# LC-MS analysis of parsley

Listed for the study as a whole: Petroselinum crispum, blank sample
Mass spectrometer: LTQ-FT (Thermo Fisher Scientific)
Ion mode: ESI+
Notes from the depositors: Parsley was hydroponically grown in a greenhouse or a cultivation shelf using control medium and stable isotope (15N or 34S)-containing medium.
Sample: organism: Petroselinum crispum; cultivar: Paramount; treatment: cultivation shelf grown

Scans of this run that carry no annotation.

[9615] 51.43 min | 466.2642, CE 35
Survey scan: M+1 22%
mass <- c(137.047, 144.989, 150.107, 161.055, 222.997, 233.160, 241.191, 258.094, 258.902, 269.130, 276.984, 287.095, 294.948, 299.088, 303.136, 304.212, 317.134, 330.041, 403.043, 421.217, 422.306, 430.257, 447.406, 448.310, 449.384, 450.755)
intensity <- c(7, 3, 2, 2, 4, 2, 7, 5, 48, 8, 5, 3, 100, 2, 4, 3, 11, 11, 2, 18, 5, 3, 7, 12, 2, 3)

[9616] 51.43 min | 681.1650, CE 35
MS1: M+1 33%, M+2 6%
mass <- c(258.069, 286.085, 301.122, 433.285, 463.180, 505.187, 549.170, 595.069, 662.550)
intensity <- c(2, 10, 100, 3, 4, 3, 48, 5, 2)

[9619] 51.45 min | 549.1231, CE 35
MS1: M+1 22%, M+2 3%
mass <- c(301.107, 463.203)
intensity <- c(100, 7)

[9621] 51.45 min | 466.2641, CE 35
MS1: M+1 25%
mass <- c(137.117, 150.012, 154.130, 155.105, 160.921, 175.048, 211.031, 222.911, 233.181, 241.003, 251.183, 257.941, 258.863, 269.269, 277.023, 294.353, 295.097, 303.145, 312.869, 317.066, 330.006, 421.286, 422.207, 431.072, 437.368, 438.416, 447.370, 448.241)
intensity <- c(11, 3, 3, 3, 3, 2, 3, 3, 2, 17, 4, 9, 64, 7, 10, 15, 100, 2, 6, 12, 12, 8, 3, 2, 2, 2, 4, 12)

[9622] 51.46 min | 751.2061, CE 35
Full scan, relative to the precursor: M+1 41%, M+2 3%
mass <- c(271.083, 433.173, 475.244, 503.265, 519.190, 665.115, 733.142)
intensity <- c(67, 8, 4, 5, 100, 3, 4)

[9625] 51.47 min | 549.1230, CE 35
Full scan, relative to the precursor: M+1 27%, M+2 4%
mass <- c(301.146, 463.142)
intensity <- c(100, 6)

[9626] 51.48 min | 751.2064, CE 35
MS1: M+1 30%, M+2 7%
mass <- c(271.072, 433.208, 475.236, 503.291, 519.171, 665.173, 733.316)
intensity <- c(63, 7, 3, 5, 100, 3, 2)

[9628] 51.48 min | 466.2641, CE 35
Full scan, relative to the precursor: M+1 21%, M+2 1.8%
mass <- c(137.078, 145.037, 169.072, 176.881, 216.907, 223.085, 233.176, 240.941, 259.131, 263.245, 269.275, 271.103, 277.108, 294.947, 304.208, 312.854, 317.081, 330.078, 393.139, 421.229, 422.262, 430.679, 447.370, 448.300)
intensity <- c(10, 3, 2, 2, 2, 5, 2, 14, 33, 2, 8, 2, 6, 100, 2, 4, 10, 10, 3, 12, 7, 3, 6, 12)

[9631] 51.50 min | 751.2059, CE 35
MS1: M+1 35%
mass <- c(271.126, 433.192, 475.230, 503.212, 519.164, 665.143, 732.981)
intensity <- c(70, 9, 3, 4, 100, 3, 3)

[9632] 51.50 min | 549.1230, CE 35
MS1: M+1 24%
mass <- c(301.121, 463.130)
intensity <- c(100, 4)

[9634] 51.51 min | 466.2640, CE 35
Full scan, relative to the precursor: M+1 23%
mass <- c(137.116, 150.056, 179.034, 222.935, 241.012, 258.289, 258.997, 269.069, 276.996, 281.165, 295.061, 299.172, 303.123, 312.682, 317.140, 329.943, 402.023, 421.197, 422.220, 429.406, 447.391, 448.242, 449.075, 456.458)
intensity <- c(8, 2, 3, 6, 13, 12, 57, 8, 8, 3, 100, 3, 2, 5, 9, 12, 2, 18, 8, 2, 9, 10, 3, 2)

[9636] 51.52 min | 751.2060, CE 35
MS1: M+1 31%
mass <- c(271.148, 433.146, 475.152, 503.357, 519.286, 665.120)
intensity <- c(64, 9, 3, 3, 100, 3)

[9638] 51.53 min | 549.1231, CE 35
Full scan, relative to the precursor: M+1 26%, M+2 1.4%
mass <- c(301.125, 463.089)
intensity <- c(100, 4)

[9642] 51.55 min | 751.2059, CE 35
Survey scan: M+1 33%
mass <- c(271.147, 433.150, 475.131, 501.221, 503.161, 519.166, 665.159, 733.184)
intensity <- c(65, 6, 4, 2, 4, 100, 4, 2)

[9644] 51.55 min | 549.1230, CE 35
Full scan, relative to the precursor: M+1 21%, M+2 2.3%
mass <- c(301.104, 463.206)
intensity <- c(100, 3)

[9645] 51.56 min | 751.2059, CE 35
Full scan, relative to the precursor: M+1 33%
mass <- c(271.121, 272.086, 433.085, 434.192, 475.204, 503.163, 519.140, 520.132, 665.174)
intensity <- c(58, 9, 5, 2, 3, 5, 100, 28, 3)

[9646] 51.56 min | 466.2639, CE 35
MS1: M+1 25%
mass <- c(137.030, 145.086, 150.161, 153.864, 175.050, 179.182, 223.031, 241.013, 251.164, 258.287, 258.949, 269.160, 277.076, 281.228, 287.285, 294.286, 294.961, 299.152, 312.313, 313.044, 317.165, 329.986, 421.290, 422.358, 430.171, 431.112, 447.274, 448.340)
intensity <- c(9, 3, 3, 3, 2, 2, 3, 10, 3, 15, 47, 7, 6, 3, 2, 15, 100, 2, 3, 4, 6, 16, 15, 5, 2, 4, 3, 7)

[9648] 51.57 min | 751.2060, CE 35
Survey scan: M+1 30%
mass <- c(271.061, 433.215, 475.171, 503.243, 519.175, 665.223)
intensity <- c(65, 8, 3, 5, 100, 2)

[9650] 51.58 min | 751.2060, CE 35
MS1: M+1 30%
mass <- c(271.055, 272.166, 433.160, 475.260, 503.226, 519.159, 520.222, 665.154)
intensity <- c(55, 7, 7, 3, 5, 100, 15, 3)

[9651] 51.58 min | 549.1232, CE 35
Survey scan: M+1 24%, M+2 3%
mass <- c(301.120, 463.144)
intensity <- c(100, 2)

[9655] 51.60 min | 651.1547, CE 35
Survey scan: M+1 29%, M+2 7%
mass <- c(271.072, 433.153, 475.147, 519.156, 565.228)
intensity <- c(100, 5, 4, 58, 6)

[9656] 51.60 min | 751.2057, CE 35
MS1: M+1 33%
mass <- c(271.129, 272.108, 433.125, 475.156, 503.206, 519.189, 520.184, 665.154)
intensity <- c(59, 7, 8, 3, 6, 100, 17, 3)

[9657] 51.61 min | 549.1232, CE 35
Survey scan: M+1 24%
mass <- c(301.101, 463.131)
intensity <- c(100, 2)

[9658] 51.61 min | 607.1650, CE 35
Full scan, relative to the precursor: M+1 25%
mass <- c(271.082, 403.295, 475.171)
intensity <- c(100, 2, 71)

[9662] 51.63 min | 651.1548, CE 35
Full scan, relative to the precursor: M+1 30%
mass <- c(271.074, 433.158, 475.188, 501.095, 519.149, 565.120)
intensity <- c(100, 5, 3, 2, 58, 5)

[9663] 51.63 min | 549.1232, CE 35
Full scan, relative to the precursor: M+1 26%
mass <- c(301.106)
intensity <- c(100)

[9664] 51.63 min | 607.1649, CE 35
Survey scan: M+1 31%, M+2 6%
mass <- c(271.050, 403.193, 475.164)
intensity <- c(100, 3, 70)

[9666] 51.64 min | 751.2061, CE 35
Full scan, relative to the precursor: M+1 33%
mass <- c(271.067, 433.128, 475.235, 503.210, 519.157, 665.131)
intensity <- c(70, 8, 4, 5, 100, 3)

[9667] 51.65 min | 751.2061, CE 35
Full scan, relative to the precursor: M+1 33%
mass <- c(271.105, 272.099, 433.118, 475.143, 503.264, 519.151, 520.176, 665.235)
intensity <- c(62, 8, 7, 3, 5, 100, 18, 3)

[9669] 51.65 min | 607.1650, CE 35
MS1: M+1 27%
mass <- c(271.062, 403.240, 475.172)
intensity <- c(100, 2, 67)

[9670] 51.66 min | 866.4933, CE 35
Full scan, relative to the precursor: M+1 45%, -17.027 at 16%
mass <- c(502.147, 503.404, 522.382, 540.215, 549.368, 600.788, 614.371, 626.521, 656.367, 805.273, 806.459, 821.588, 822.740, 837.854, 847.820, 848.693)
intensity <- c(21, 55, 66, 14, 100, 47, 42, 67, 14, 31, 23, 71, 65, 40, 71, 44)

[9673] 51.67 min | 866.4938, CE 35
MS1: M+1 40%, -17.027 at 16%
mass <- c(325.384, 505.988, 616.772, 623.710, 644.147, 673.393, 686.666, 732.134, 735.534, 763.913, 780.544, 838.781, 848.576)
intensity <- c(17, 50, 13, 36, 38, 20, 50, 13, 37, 14, 57, 25, 100)

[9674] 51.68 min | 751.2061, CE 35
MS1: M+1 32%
mass <- c(271.064, 272.050, 433.138, 434.187, 475.188, 503.224, 519.200, 520.281, 665.157)
intensity <- c(61, 11, 7, 2, 4, 5, 100, 25, 2)

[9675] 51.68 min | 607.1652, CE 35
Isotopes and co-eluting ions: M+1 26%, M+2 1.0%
mass <- c(271.074, 403.267, 475.162)
intensity <- c(100, 3, 70)

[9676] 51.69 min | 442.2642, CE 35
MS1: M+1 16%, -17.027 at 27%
mass <- c(132.998, 144.986, 150.055, 163.000, 222.877, 240.987, 258.105, 258.895, 262.044, 262.840, 277.022, 292.285, 292.921, 294.883, 309.999, 423.507, 424.680)
intensity <- c(5, 4, 2, 8, 2, 5, 6, 31, 6, 21, 3, 8, 51, 100, 4, 9, 68)

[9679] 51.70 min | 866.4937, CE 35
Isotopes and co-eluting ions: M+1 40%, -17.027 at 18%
mass <- c(300.812, 465.114, 486.188, 532.329, 572.702, 612.776, 666.076, 704.378, 730.583, 763.659, 822.394, 848.300, 858.820)
intensity <- c(84, 40, 100, 33, 42, 79, 84, 32, 19, 43, 41, 16, 86)

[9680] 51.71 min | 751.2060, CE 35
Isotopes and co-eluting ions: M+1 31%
mass <- c(271.070, 272.099, 433.112, 434.209, 475.142, 503.247, 519.188, 520.162, 665.201)
intensity <- c(65, 14, 8, 2, 3, 5, 100, 33, 3)

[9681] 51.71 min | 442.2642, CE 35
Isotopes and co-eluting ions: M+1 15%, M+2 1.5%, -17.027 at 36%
mass <- c(127.098, 132.906, 144.931, 149.967, 162.813, 223.093, 241.047, 258.191, 258.907, 262.174, 262.932, 277.005, 292.016, 292.887, 295.012, 310.059)
intensity <- c(2, 5, 4, 3, 6, 2, 4, 4, 29, 5, 20, 4, 4, 48, 100, 2)

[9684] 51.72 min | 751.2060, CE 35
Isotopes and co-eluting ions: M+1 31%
mass <- c(271.125, 433.081, 475.241, 503.273, 519.197, 665.274)
intensity <- c(66, 7, 3, 4, 100, 3)

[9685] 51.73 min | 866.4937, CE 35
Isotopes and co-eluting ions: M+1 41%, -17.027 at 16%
mass <- c(502.999, 600.618, 626.513, 649.470, 654.514, 662.359, 674.237, 675.327, 702.246, 703.895, 704.913, 764.100, 793.538, 816.632, 847.060)
intensity <- c(51, 33, 19, 44, 13, 13, 8, 8, 26, 38, 29, 100, 60, 15, 35)

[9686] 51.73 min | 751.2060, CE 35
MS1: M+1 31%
mass <- c(271.092, 272.080, 433.101, 434.149, 475.131, 503.201, 504.320, 519.145, 520.225, 665.171)
intensity <- c(65, 20, 7, 3, 3, 4, 4, 100, 47, 3)

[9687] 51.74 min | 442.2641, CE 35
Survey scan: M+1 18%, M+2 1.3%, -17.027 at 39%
mass <- c(133.017, 145.047, 150.076, 162.931, 240.969, 258.289, 258.951, 262.239, 262.906, 277.082, 292.257, 292.913, 294.981, 310.060, 423.105, 423.743)
intensity <- c(8, 6, 5, 8, 8, 9, 37, 5, 21, 5, 13, 59, 100, 3, 2, 10)

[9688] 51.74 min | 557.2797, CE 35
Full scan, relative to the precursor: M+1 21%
mass <- c(213.236, 226.096, 239.042, 245.104, 247.167, 267.207, 271.248, 297.047, 299.268, 312.956, 335.118, 336.290, 362.339, 376.309, 392.239, 394.402, 410.129, 419.410, 421.314, 427.488, 450.468, 453.443, 475.465, 513.270, 516.121, 520.417, 529.782, 539.318)
intensity <- c(15, 27, 11, 85, 25, 11, 21, 28, 23, 71, 43, 22, 25, 10, 94, 29, 33, 30, 9, 20, 20, 30, 28, 19, 22, 29, 27, 100)

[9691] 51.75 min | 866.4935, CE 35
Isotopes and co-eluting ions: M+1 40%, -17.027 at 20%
mass <- c(397.100, 447.132, 678.331, 690.337, 704.153, 793.311, 794.510, 812.348, 834.179, 848.734, 849.397)
intensity <- c(61, 32, 39, 99, 84, 40, 37, 14, 34, 100, 52)

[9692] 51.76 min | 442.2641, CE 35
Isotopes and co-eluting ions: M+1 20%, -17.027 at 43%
mass <- c(132.937, 144.991, 149.970, 162.964, 223.080, 241.024, 259.026, 262.172, 262.923, 277.161, 292.143, 292.875, 294.997, 309.920, 423.332, 423.982, 424.660)
intensity <- c(5, 4, 2, 9, 2, 5, 26, 4, 24, 4, 7, 51, 100, 3, 6, 11, 59)

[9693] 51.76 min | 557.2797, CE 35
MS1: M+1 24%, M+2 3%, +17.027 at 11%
mass <- c(203.084, 215.112, 217.055, 245.120, 269.202, 305.293, 309.169, 313.273, 339.313, 381.988, 392.182, 395.341, 410.221, 417.917, 444.397, 455.515, 467.345, 470.318, 495.466, 503.586, 512.399, 513.370, 521.271, 522.101, 524.398, 529.274, 538.320, 539.329)
intensity <- c(17, 8, 11, 44, 11, 13, 25, 30, 20, 9, 100, 32, 44, 16, 10, 10, 10, 15, 14, 27, 14, 15, 18, 11, 20, 26, 26, 75)

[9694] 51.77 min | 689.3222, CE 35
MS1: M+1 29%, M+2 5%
mass <- c(251.294, 355.082, 397.429, 469.089, 525.276, 575.165, 576.271, 601.151, 616.584, 626.525, 627.477, 639.419, 642.466, 643.619, 645.210, 652.260, 661.574, 671.458)
intensity <- c(12, 21, 21, 28, 17, 38, 11, 53, 72, 36, 63, 7, 34, 35, 26, 23, 72, 100)

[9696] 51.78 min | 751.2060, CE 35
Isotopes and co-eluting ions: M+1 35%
mass <- c(271.128, 433.125, 475.231, 503.298, 519.172, 665.119)
intensity <- c(65, 10, 4, 5, 100, 3)

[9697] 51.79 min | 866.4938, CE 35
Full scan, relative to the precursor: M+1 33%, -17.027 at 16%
mass <- c(349.403, 422.888, 426.108, 490.444, 705.391, 822.523, 850.726)
intensity <- c(13, 36, 17, 16, 48, 11, 100)

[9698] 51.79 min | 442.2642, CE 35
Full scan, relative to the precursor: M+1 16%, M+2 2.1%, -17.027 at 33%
mass <- c(132.991, 145.077, 150.085, 162.979, 222.993, 241.064, 258.229, 258.996, 262.126, 262.957, 277.207, 292.306, 292.945, 294.976, 310.232, 423.484, 424.127, 424.745)
intensity <- c(4, 4, 2, 7, 2, 4, 8, 25, 4, 20, 3, 8, 40, 100, 2, 5, 17, 44)

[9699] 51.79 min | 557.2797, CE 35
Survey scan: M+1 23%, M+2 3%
mass <- c(213.233, 217.109, 245.159, 305.226, 313.216, 314.199, 346.163, 365.146, 380.961, 385.419, 392.257, 394.406, 410.261, 419.361, 431.259, 436.278, 470.384, 495.121, 511.289, 513.316, 525.589, 527.324, 529.434, 538.343, 539.290, 541.521, 543.406, 548.045)
intensity <- c(6, 10, 37, 9, 100, 5, 7, 6, 15, 10, 40, 24, 70, 7, 12, 13, 10, 10, 19, 16, 6, 15, 22, 57, 58, 6, 23, 6)
